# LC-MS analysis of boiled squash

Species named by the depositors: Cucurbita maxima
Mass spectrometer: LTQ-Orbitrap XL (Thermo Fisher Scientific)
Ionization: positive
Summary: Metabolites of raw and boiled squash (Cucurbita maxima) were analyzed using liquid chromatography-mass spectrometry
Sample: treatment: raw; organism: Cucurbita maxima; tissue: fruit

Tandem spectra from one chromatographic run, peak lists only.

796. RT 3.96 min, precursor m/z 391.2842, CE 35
149.093  100; 167.047  25; 279.045  18; 260.251  8; 261.003  4

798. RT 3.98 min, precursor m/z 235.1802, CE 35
85.986  100; 87.095  5

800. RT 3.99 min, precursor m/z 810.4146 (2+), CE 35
736.361  100; 680.010  89; 737.017  80; 1164.398  33; 666.103  25; 722.610  23; 1165.474  18; 787.790  15;
788.607  14; 1221.477  14

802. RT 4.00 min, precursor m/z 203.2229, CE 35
132.113  100; 186.176  81; 112.115  60; 115.098  50; 129.102  44; 72.061  13; 98.098  9

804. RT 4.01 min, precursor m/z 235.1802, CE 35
86.062  100; 87.109  5

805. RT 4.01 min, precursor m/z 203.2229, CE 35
132.149  100; 186.143  70; 112.089  66; 115.111  49; 129.121  45; 72.107  14; 98.027  12; 187.220  9;
113.145  4; 138.118  4

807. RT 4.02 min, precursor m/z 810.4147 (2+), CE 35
736.357  100; 737.049  81; 680.009  77; 1164.404  29; 722.585  21; 1165.445  18; 787.846  17; 793.401  14;
665.847  13; 1065.386  13

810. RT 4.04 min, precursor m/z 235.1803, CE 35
86.054  100; 87.066  5

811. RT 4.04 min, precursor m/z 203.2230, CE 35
132.125  100; 186.196  77; 112.032  62; 115.067  49; 129.107  47; 72.036  14; 98.025  10; 187.175  7;
130.093  3; 138.143  2

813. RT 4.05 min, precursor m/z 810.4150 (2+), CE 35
736.577  100; 679.804  33; 680.470  32; 1164.411  23; 666.091  18; 722.599  15; 737.466  15; 1165.484  12;
788.504  10; 787.785  10

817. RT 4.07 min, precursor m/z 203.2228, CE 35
132.127  100; 186.143  72; 112.066  64; 115.098  48; 129.108  42; 72.023  13; 98.027  11; 187.232  8;
133.161  8; 113.092  5

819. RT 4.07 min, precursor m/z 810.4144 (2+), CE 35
736.560  100; 680.027  59; 1164.516  21; 737.464  17; 722.570  13; 1165.487  12; 666.097  11; 787.820  11;
788.549  9; 1221.491  9
